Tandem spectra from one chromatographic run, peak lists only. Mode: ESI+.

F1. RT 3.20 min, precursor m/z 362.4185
5 to 25% | 105.0720; 124.0769; 135.1123; 137.0651; 145.1230; 146.0906; 151.0795; 151.1113; 163.0722; 178.1194; 180.0784; 181.0677; 207.0586; 234.1400; 235.1062; 239.0768; 243.1495; 261.0626; 265.1583; 267.1937; 273.0769; 307.1916; 311.0854; 340.2110; 343.1884; 347.1550; 359.8253; 360.1991
25 to 60% | 133.0845; 167.0730; 177.1102; 216.0793; 232.0743; 247.1303
over 60% | 199.1227; 221.1384

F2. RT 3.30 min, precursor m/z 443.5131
5 to 25% | 122.0669; 133.0828; 153.0965; 178.0601; 230.1232; 233.0999; 274.1258; 281.0852; 283.0904; 291.0837; 292.1881; 296.0817; 303.1163; 306.6826; 309.1756; 325.1523; 331.1935; 340.6863; 341.1970; 404.2351; 411.1741; 415.1903; 425.7288; 426.1888; 426.2491; 426.7514; 435.2591; 435.7263; 435.7578; 437.1355; 438.2478; 439.9022; 441.2434
25 to 60% | 434.7571; 437.7372
over 60% | 437.2343

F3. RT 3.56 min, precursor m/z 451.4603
5 to 25% | 133.0808; 135.0899; 149.1034; 156.0760; 167.0739; 177.1092; 188.1161; 192.0802; 217.1357; 219.1083; 237.1377; 261.0737; 262.1389; 279.9938; 290.0714; 295.1837; 335.2162; 353.0169; 383.0054; 403.1706; 435.2141; 447.1165
25 to 60% | 111.0426; 128.0811; 155.0711; 173.0826; 179.1780; 183.1174; 233.0800; 261.1270; 314.1832; 389.1751; 391.1991; 434.2041
over 60% | 217.1040; 433.2067

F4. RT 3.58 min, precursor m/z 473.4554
25 to 60% | 106.0251
over 60% | 95.0852; 103.0388; 120.9415; 133.0847; 134.0719; 153.0530; 155.0559; 173.1070; 177.1144; 182.9934; 195.0255; 199.0776; 210.1202; 237.2418; 245.1525; 249.1533; 251.0886; 259.0873; 279.0921; 294.1692; 313.0660; 318.1704; 331.1664; 349.2026; 373.2435; 377.1671; 384.2211; 386.1503; 389.2061; 402.1203; 407.2077; 417.2508; 421.2924; 443.2831; 449.1718

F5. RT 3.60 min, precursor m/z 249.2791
5 to 25% | 204.0072; 211.0613
25 to 60% | 143.0814; 203.0761; 236.0386
over 60% | 135.0410; 169.9484; 191.1077; 202.0849; 212.1409; 233.0766; 234.1714; 239.0532; 245.2674

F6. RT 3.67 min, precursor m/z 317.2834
25 to 60% | 162.1120; 215.0294; 247.1418; 282.2030; 283.1631; 301.1697; 301.9368; 315.2147
over 60% | 97.1003; 98.9806; 107.0503; 108.0527; 114.0877; 131.0370; 151.0905; 165.1280; 171.0950; 181.8948; 185.0399; 195.0317; 201.0039; 219.0217; 251.0925; 251.1556; 254.0841; 260.1011; 275.0754; 285.1504; 295.1059; 299.1462; 299.2034; 305.1018; 307.2290; 311.0669; 315.1440; 315.1688

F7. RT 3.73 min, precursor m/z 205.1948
25 to 60% | 116.0599; 128.9747; 147.0433; 149.0212; 155.0539; 158.0663; 168.0402; 169.9725; 174.0591; 175.0438; 175.0765; 187.0701; 189.1254; 190.0607
over 60% | 115.0525; 173.0578

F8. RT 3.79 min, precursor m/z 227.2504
5 to 25% | 125.9463; 141.0609; 153.1244; 155.0856; 181.1168; 186.1155; 209.0228
25 to 60% | 107.0842; 149.0984; 153.0579; 163.1180; 179.0608; 188.9575; 208.1348; 209.1565; 210.1196; 225.1143
over 60% | 209.1166

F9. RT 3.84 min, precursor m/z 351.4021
5 to 25% | 147.0481; 169.0088; 196.9761; 207.1090; 225.0881; 244.7515; 267.1564; 268.1595; 271.1655; 307.1796; 317.1642; 319.2299; 345.8874
25 to 60% | 144.1072; 150.8338; 163.0710; 183.1017; 189.1277; 205.0866; 219.9591; 225.1358; 244.1231; 272.0345; 291.1168; 293.1777; 303.1031; 305.0983; 305.1712; 306.2289; 311.1581; 322.0553; 334.0414; 335.1843; 349.1620; 349.2445
over 60% | 349.1905

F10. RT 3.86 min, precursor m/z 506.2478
25 to 60% | 102.0658; 119.0911; 123.0427; 133.0851; 155.0974; 165.0869; 185.0615; 199.1252; 210.1236; 212.0576; 219.0422; 231.1766; 243.1488; 267.1534; 271.1588; 279.0861; 331.1961; 340.1273; 340.1677; 419.2701; 420.1832; 445.0832; 469.3237; 484.6548; 487.2445; 491.2918; 503.2390; 503.5845; 504.2098
over 60% | 177.1108; 221.1389; 265.1649

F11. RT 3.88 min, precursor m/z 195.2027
5 to 25% | 101.9030
25 to 60% | 137.0933; 151.1294; 156.9623; 173.1570; 175.1474; 193.1192
over 60% | 90.0416; 99.9620; 113.0591; 115.0737; 133.0603; 133.0878; 135.0346; 137.0630; 139.0009; 145.0473; 151.0746; 151.1123; 152.0628; 154.9694; 161.0576; 165.0536; 169.1225; 174.9947; 176.0808; 177.0856; 179.0664; 191.9261; 193.0856

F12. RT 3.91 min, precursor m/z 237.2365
5 to 25% | 168.0476
25 to 60% | 190.9982
over 60% | 111.0812; 125.0971; 147.1130; 153.1270; 165.1149; 189.1711; 210.0541; 231.1219; 235.1230; 235.1687

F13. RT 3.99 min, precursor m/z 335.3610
5 to 25% | 257.1440
25 to 60% | 109.0294; 151.1099; 167.0720; 248.0964; 252.9938; 255.7961; 261.1351; 276.7705; 297.2045; 314.8928; 318.2881; 333.1303; 333.1888
over 60% | 77.9413; 155.1057; 159.0784; 169.0138; 178.0879; 214.1051; 217.1614; 226.1009; 243.1692; 269.0885; 281.2107; 290.1462; 299.1974; 333.1660

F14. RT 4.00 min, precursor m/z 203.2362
5 to 25% | 118.9456; 139.0783; 159.0708; 178.0560; 201.0684
25 to 60% | 98.9837; 127.0991; 130.0070; 131.0026; 134.0952; 143.1056; 160.0712; 186.1185
over 60% | 185.1171

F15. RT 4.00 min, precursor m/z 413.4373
25 to 60% | 117.0716; 141.0919; 186.0289; 252.0421; 339.2066; 357.2432; 361.2219; 377.1909; 377.2566; 394.1805; 397.2157; 411.1427
over 60% | 99.0411; 121.0686; 191.0623; 195.1009; 208.1409; 219.1304; 235.0956; 248.0776; 255.0965; 274.0595; 289.1506; 293.2080; 298.1692; 304.8094; 321.1949; 331.8444; 333.0997; 363.1835; 365.1124; 369.1651; 375.1802; 375.2534; 377.2295; 411.2326

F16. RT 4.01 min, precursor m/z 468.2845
25 to 60% | 107.0460; 124.0809; 133.0833; 162.0915; 177.1061; 179.0850; 183.1041; 186.1321; 191.1122; 199.1404; 206.0849; 209.0691; 212.0980; 221.1331; 229.0827; 232.1335; 235.0735; 239.1308; 251.1742; 254.1630; 295.1465; 310.1469; 337.1137; 374.4329; 394.2041; 415.2541; 428.7548; 445.1585; 448.2351; 452.2563; 459.2695; 461.2886; 463.2651; 465.0656; 466.2421
over 60% | 309.1454

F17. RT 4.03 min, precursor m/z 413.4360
25 to 60% | 111.0771; 123.0052; 125.0549; 135.0809; 149.0939; 151.0733; 183.1042; 193.0442; 193.1631; 219.2071; 235.8896; 278.0898; 279.1924; 333.2088; 334.1102; 372.1188; 377.2413; 379.2497; 385.1234; 391.7233; 397.1253; 397.2482
over 60% | 96.0520; 133.0833; 161.0546; 162.0637; 223.1190; 261.2124; 263.1003; 292.1563; 329.0991; 343.1836; 361.2221; 393.2331; 393.2726; 411.1974

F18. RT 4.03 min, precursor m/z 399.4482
5 to 25% | 165.0920; 222.0443; 333.9429; 352.1133; 361.2675
25 to 60% | 109.0731; 147.0794; 167.1077; 187.0862; 192.0558; 197.0569; 207.1461; 211.0533; 223.0150; 243.1197; 247.0571; 257.1570; 265.1116; 267.0233; 268.1560; 301.1936; 358.1428; 363.2140; 363.2437; 364.2386; 366.2236; 371.1368; 372.1226; 373.2520; 379.1993; 381.1158; 383.1579; 383.2124; 388.1478; 397.1753
over 60% | 397.2125

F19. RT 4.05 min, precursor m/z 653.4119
25 to 60% | 102.0718; 124.0778; 144.0808; 150.0600; 177.1121; 199.9725; 205.9022; 235.0957; 244.1539; 285.0275; 289.1575; 291.0690; 297.0674; 322.1122; 353.1894; 385.1377; 407.2085; 416.1874; 427.1003; 428.0754; 439.1880; 455.1597; 497.1706; 523.1724; 554.1145; 593.1489; 611.2245; 617.8342; 620.7408; 626.2358; 646.1245; 650.0857; 650.3427; 651.0652; 651.3658
over 60% | 651.2361

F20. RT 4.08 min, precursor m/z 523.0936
25 to 60% | 133.0858; 163.0759; 171.1338; 188.1019; 201.0515; 212.1357; 244.1508; 252.1591; 267.1075; 276.1608; 284.1816; 310.1968; 323.8572; 327.1282; 338.8550; 340.2042; 353.2155; 359.1865; 367.2180; 369.2607; 391.7153; 461.2802; 476.3023; 507.0462; 508.2477; 512.3110; 521.0764
over 60% | 177.1095; 199.1234; 243.1486; 279.8372; 351.9676; 520.2120; 521.3059; 521.3448; 521.5443

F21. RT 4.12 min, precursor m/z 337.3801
5 to 25% | 153.0951; 309.1078
25 to 60% | 104.0615; 146.0988; 161.8990; 221.0402; 291.1028; 318.2135; 319.1477
over 60% | 128.0632; 171.0427; 213.8228; 220.0798; 233.1015; 287.0870; 290.1835; 303.1685; 311.1577; 325.7900; 335.1813

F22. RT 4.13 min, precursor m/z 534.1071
over 60% | 127.0811; 131.0687; 133.0672; 183.1337; 191.0743; 199.1320; 209.0880; 221.1379; 225.1146; 241.1473; 261.1093; 267.1597; 271.1586; 279.1856; 291.0518; 308.1116; 309.0728; 309.1078; 319.1512; 337.0990; 347.1759; 358.1501; 396.8634; 405.2112; 412.1176; 444.1808; 455.6902; 479.2858; 490.7139; 497.3301; 504.3122; 514.2628; 517.2724; 519.3300; 531.2955

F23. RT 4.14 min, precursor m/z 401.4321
25 to 60% | 121.0599; 230.1158; 239.0939; 264.7650; 301.1003; 337.0991; 343.1908; 364.2195; 368.1184; 381.2267; 385.2530
over 60% | 113.0676; 139.0737; 192.0805; 205.0857; 213.1222; 233.1198; 240.9929; 243.0638; 247.0664; 261.1030; 283.0925; 295.0919; 329.1026; 363.2591; 365.2341; 367.2256; 368.2215; 383.2092; 383.2630; 385.1194; 385.2131; 392.6965; 399.1341; 399.1699; 399.2378

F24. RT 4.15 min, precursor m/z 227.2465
25 to 60% | 92.0579; 209.1497
over 60% | 91.1287; 109.0980; 113.0570; 135.0809; 157.9911; 167.0690; 169.1613; 171.0610; 171.1000; 186.9583; 191.1771; 210.1494; 225.1475

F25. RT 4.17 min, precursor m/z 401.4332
25 to 60% | 77.9291; 173.1285; 193.0582; 231.1465; 294.1223; 321.1597; 339.2034; 348.0965; 349.2260; 354.2451; 359.0286; 359.2397; 363.2105; 367.1078; 369.1809; 382.2785; 384.1482; 386.1319; 399.2697
over 60% | 147.1109; 213.1167; 228.8742; 266.0912; 309.2132; 319.0522; 340.2560; 343.0549; 343.0954; 349.1107; 349.1962; 366.1706; 381.1900; 383.2284; 388.1560; 399.1544; 399.3135

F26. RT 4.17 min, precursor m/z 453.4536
5 to 25% | 105.0199; 169.0968; 177.1123; 209.0809; 225.1120; 227.0596; 245.1034; 261.1226; 289.3033; 322.1196; 323.0381; 333.0966; 335.1927; 336.1467; 336.1815; 339.1485; 359.3265; 363.2447; 376.3378; 377.1566; 377.1963; 377.2300; 407.4097; 432.2729; 433.2084; 435.1944; 451.1937; 451.3024
25 to 60% | 146.0918; 243.1479; 295.1506; 309.0768; 394.2260; 434.2052; 435.1239
over 60% | 451.2661

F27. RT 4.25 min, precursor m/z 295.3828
5 to 25% | 163.1115; 207.1460; 237.0309; 263.0809; 278.2151
25 to 60% | 81.9528; 95.0893; 105.0707; 109.1010; 111.0792; 121.0971; 125.0994; 128.0993; 151.1124; 151.9329; 153.0927; 160.1294; 161.0950; 165.1253; 167.1128; 175.1501; 195.1037; 204.0903; 209.1210; 219.1334; 225.0717; 241.0640; 259.1679; 259.2080; 275.1312; 275.2534; 278.2756; 282.0991; 293.1671; 293.2486
over 60% | 277.2124

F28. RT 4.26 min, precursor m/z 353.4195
up to 5% | 159.9428; 194.9897
5 to 25% | 121.0971; 154.8803; 175.0767; 203.1390; 207.1660; 216.1422; 257.1855; 260.2066; 291.1062; 292.9491; 295.1054; 299.1905; 312.1025; 333.1723; 335.1801; 337.1136; 339.1663; 346.1682
25 to 60% | 121.0577; 159.1160; 167.1075; 333.2044; 351.4153
over 60% | 351.1771; 351.2077

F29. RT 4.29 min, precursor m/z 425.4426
25 to 60% | 105.0666; 130.9981; 143.0818; 146.0964; 167.1024; 174.8921; 193.0804; 209.1612; 215.0728; 215.0962; 230.0705; 253.1363; 267.1564; 275.1245; 282.0889; 290.2716; 299.1492; 321.1414; 324.1257; 345.2507; 361.2370; 365.2264; 368.1297; 387.2191; 388.2357; 393.2644; 396.0710; 396.2532; 401.1281; 408.1766; 419.9219; 423.2692; 423.3581
over 60% | 423.2365

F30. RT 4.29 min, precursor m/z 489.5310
25 to 60% | 132.0706; 146.0892; 149.1303; 161.0924; 166.0880; 167.0870; 177.1097; 209.1181; 211.1110; 218.0566; 223.1456; 228.1279; 232.1971; 234.1447; 246.1414; 251.8174; 265.1399; 283.1493; 290.1530; 301.1597; 314.7904; 315.1859; 319.1192; 349.1771; 363.1986; 424.4970; 431.2015; 469.2415; 472.2635; 477.2406; 480.7506; 487.2336
over 60% | 133.0840; 245.1361; 453.2447; 471.2578

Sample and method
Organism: Homo sapiens
Acquired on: maXis
Clinical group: healthy
Material: skin swab
Extract: ethanol-water (1:1)
Method: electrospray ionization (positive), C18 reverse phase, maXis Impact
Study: 3D molecular analysis of skin surface -man -Woman. MS/MS Data
